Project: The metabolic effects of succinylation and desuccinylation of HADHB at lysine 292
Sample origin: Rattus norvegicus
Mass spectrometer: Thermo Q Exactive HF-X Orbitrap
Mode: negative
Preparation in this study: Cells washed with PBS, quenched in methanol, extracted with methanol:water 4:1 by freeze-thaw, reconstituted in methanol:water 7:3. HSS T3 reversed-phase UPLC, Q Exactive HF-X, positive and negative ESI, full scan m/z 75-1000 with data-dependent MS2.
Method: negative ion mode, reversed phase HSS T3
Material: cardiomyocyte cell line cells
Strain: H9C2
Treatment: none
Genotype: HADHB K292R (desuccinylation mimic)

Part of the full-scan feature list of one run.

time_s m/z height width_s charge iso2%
383 242.1442 6.3e6 5 - -
383 157.1221 3.0e8 6 1 1
383 473.2195 9.3e7 5 1 5
383 449.1736 1.2e7 5 1 31
384 761.5783 3.5e7 27 1 -
384 293.1752 2.2e7 5 1 -
384 599.3168 1.3e7 39 1 -
384 790.5613 1.1e7 27 1 -
384 574.3484 9.3e6 4 1 -
384 597.3054 8.7e6 30 - -
384 265.1439 8.3e6 7 1 -
385 498.2632 3.4e7 7 1 -
385 524.2983 2.9e7 24 1 -
385 299.0263 1.5e7 6 - -
385 840.5771 6.8e6 28 1 13
385 359.0482 6.7e6 4 1 -
386 249.1489 7.5e6 6 1 -
387 522.2853 3.1e7 23 1 -
387 313.2370 2.4e7 9 1 -
387 480.3103 1.1e7 50 1 -
387 285.2067 6.6e6 9 1 -
388 291.1244 2.2e8 5 1 2
388 371.0638 1.7e7 7 1 19
388 87.0438 1.5e7 6 1 -
390 302.2335 2.4e7 5 - -
390 293.1615 1.1e7 4 1 11
390 278.1884 6.4e6 5 1 -
391 450.2639 1.4e7 8 1 -
392 552.3282 2.2e7 7 1 9
392 478.2938 6.8e6 9 1 -
392 231.1598 8.5e6 6 1 -
395 395.3105 1.7e8 4 1 10
395 455.3322 5.7e7 4 1 12
395 134.8935 2.7e7 25 - -
395 791.6240 2.4e7 3 1 -
395 394.3042 1.2e7 4 - -
395 746.5082 1.2e7 30 - -
395 431.2851 9.0e6 4 1 34
395 720.4950 6.4e6 27 - -
395 722.5135 9.1e6 43 - -
396 500.2755 8.5e7 8 1 6
396 524.2739 6.5e7 5 1 9
396 277.1804 9.9e6 4 - -
396 235.1336 7.1e6 5 - -
397 476.2789 1.0e7 9 1 -
398 315.2540 1.4e7 7 1 -
398 436.3361 9.6e8 6 1 11
398 873.6765 6.2e7 4 - -
398 874.6889 5.7e7 4 1 16
398 536.2635 2.4e7 5 - -
398 472.3149 1.7e7 6 1 34
398 537.2659 1.5e7 4 1 -
398 93.0000 1.2e7 2 - -
398 136.8908 9.3e6 21 - -
398 109.0829 7.8e6 6 - -
398 432.3121 6.8e6 5 - -
399 171.1377 8.5e7 5 1 -
399 435.3310 2.6e7 5 - -
399 499.3336 1.4e7 5 1 12
400 314.0775 2.8e7 5 - -
400 84.0081 7.5e6 21 - -
401 313.0790 1.1e8 6 - -
401 91.0208 3.2e7 6 1 -
401 315.0742 1.7e7 5 1 -
401 297.0470 1.7e7 6 1 17
401 548.3645 8.6e6 7 1 -
403 526.2938 4.0e7 7 1 7
403 255.2320 4.0e7 7 1 2
403 461.3682 7.7e6 5 1 -
403 524.2969 7.7e6 4 - -
404 89.0234 2.1e7 12 1 -
405 585.5406 1.3e7 5 1 -
406 271.2281 7.0e7 7 1 2
406 367.2114 3.3e7 5 1 4
406 106.0397 2.0e7 3 - -
406 584.5306 1.8e7 5 - -
406 583.5301 9.7e6 5 - -
407 388.1533 1.5e7 5 1 5
407 309.1527 6.4e6 4 1 -
407 452.2760 5.3e7 4 1 3
408 502.2940 6.4e6 11 1 -
409 319.1544 3.4e7 4 1 2
409 554.3470 2.3e7 5 1 7
409 295.2280 1.0e7 6 1 -
409 84.0081 9.9e6 9 - -
410 277.1801 4.2e7 4 1 2
410 221.1534 9.2e7 4 1 1
410 486.2870 1.1e7 42 1 -
410 248.1659 8.7e6 4 1 -
411 269.2111 9.9e7 7 1 -
412 187.1665 3.2e8 4 1 1
412 223.0275 2.3e7 6 - -
412 185.1542 1.5e7 12 - -
412 451.0316 1.2e7 9 1 26
412 186.1605 9.5e6 4 - -
412 301.0158 6.9e6 10 1 12
413 307.1897 1.0e7 4 1 -
413 233.1534 1.5e8 4 1 1
413 485.2814 3.4e7 43 - -
413 293.2126 1.7e7 6 - -
414 478.2941 4.5e7 5 1 -
415 580.3583 1.0e7 5 1 -
416 283.2645 3.6e8 8 1 2
416 373.0438 8.1e7 4 1 19
416 436.2847 7.2e7 4 1 -
416 285.2430 9.1e6 5 1 -
417 295.1218 6.7e7 5 1 11
417 297.2423 2.3e7 7 1 -
417 279.0913 1.6e7 4 1 10
420 311.2938 3.0e7 6 1 3
420 135.8939 1.4e7 16 - -
422 462.2997 1.4e7 6 1 -
422 433.1412 1.3e7 4 1 -
422 165.0397 1.4e8 4 - -
422 265.1464 7.4e7 10 1 4
422 473.2807 2.7e7 21 1 -
422 149.0089 1.8e7 4 - -
422 89.0234 1.8e7 6 - -
422 166.0389 1.2e7 4 1 -
422 167.0368 1.1e7 4 - -
422 283.1367 7.1e6 5 1 -
422 132.8993 6.9e6 14 - -
422 225.0615 6.6e6 4 - -
423 106.0397 1.4e8 3 1 -
423 297.1515 3.7e7 8 1 4
423 83.0241 1.6e7 3 - -
423 295.2279 1.4e7 9 1 -
423 145.0505 9.6e6 3 - -
424 134.8935 1.3e8 13 1 34
424 199.1692 1.1e8 4 1 -
424 158.9379 6.5e7 19 - -
424 84.0082 1.4e7 19 - -
424 146.9958 1.4e7 22 1 35
424 107.0353 1.1e7 5 - -
425 159.9381 8.3e6 16 - -
425 213.1858 6.7e6 7 - -
425 249.1488 2.3e7 4 - -
426 250.1437 7.7e7 4 1 2
427 277.1648 1.5e8 4 1 7
427 337.1871 5.5e7 4 1 8
427 313.1419 1.2e7 4 1 39
427 301.1647 9.6e6 4 1 -
428 327.2536 6.2e6 5 1 -
428 299.2579 3.6e7 5 1 3
430 440.3396 6.3e6 5 1 -
431 379.3137 4.3e7 5 - -
431 380.3190 2.8e7 5 1 6
431 439.3359 9.2e6 5 - -
431 311.1671 1.0e8 8 1 4
431 309.1732 3.2e7 7 1 -
433 297.2423 5.2e7 7 1 -
434 215.1982 7.8e7 5 1 1
434 572.4801 1.3e7 9 1 45
434 431.1506 1.1e7 16 1 -
434 519.2495 8.1e6 4 1 36
435 353.2009 1.4e7 8 1 6
436 106.0397 1.9e8 3 1 -
436 107.0353 2.1e7 3 - -
436 145.0511 1.5e7 3 - -
436 131.0351 9.5e6 3 - -
436 83.0241 9.3e6 3 - -
436 130.0400 7.9e6 5 - -
437 271.2279 8.9e6 5 1 -
437 293.1778 3.4e7 8 1 4
437 370.2787 1.5e7 27 1 6
437 250.1438 1.3e7 5 1 -
437 199.1692 1.3e7 5 1 -
440 89.0234 1.1e7 9 - -
440 397.2249 6.2e6 6 1 -
440 325.1838 8.4e7 12 1 4
440 447.0636 1.1e7 9 1 33
440 225.0070 9.0e6 8 - -
440 369.1415 7.4e6 4 1 18
441 311.2939 7.1e6 7 1 -
443 239.0592 7.3e7 3 1 10
443 223.0275 4.6e7 4 1 9
443 165.0398 1.6e7 3 - -
444 106.0397 1.5e8 3 1 -
444 107.0353 1.5e7 3 - -
444 145.0511 1.3e7 3 - -
444 131.0351 7.2e6 3 - -
445 271.2281 2.3e7 5 1 -
446 229.2140 2.3e8 5 1 2
446 227.2007 4.4e7 5 1 -
446 265.1469 3.8e7 5 1 4
446 337.2050 1.2e7 6 1 -
449 339.1978 5.7e7 16 1 5
450 303.2317 1.3e7 4 1 -
451 299.0265 9.8e6 9 - -
452 253.2172 3.7e7 7 1 -
452 389.2887 2.3e7 4 1 -
452 365.2453 1.8e7 4 1 32
453 405.0081 6.7e6 9 1 78
455 407.2478 1.2e7 5 1 14
455 279.2316 7.5e7 3 1 -
458 365.2443 6.5e7 5 1 32
458 722.5134 8.9e6 5 1 12
458 746.5083 8.9e6 5 1 -
458 748.5266 8.1e6 5 1 12
459 241.2163 4.2e7 7 1 1
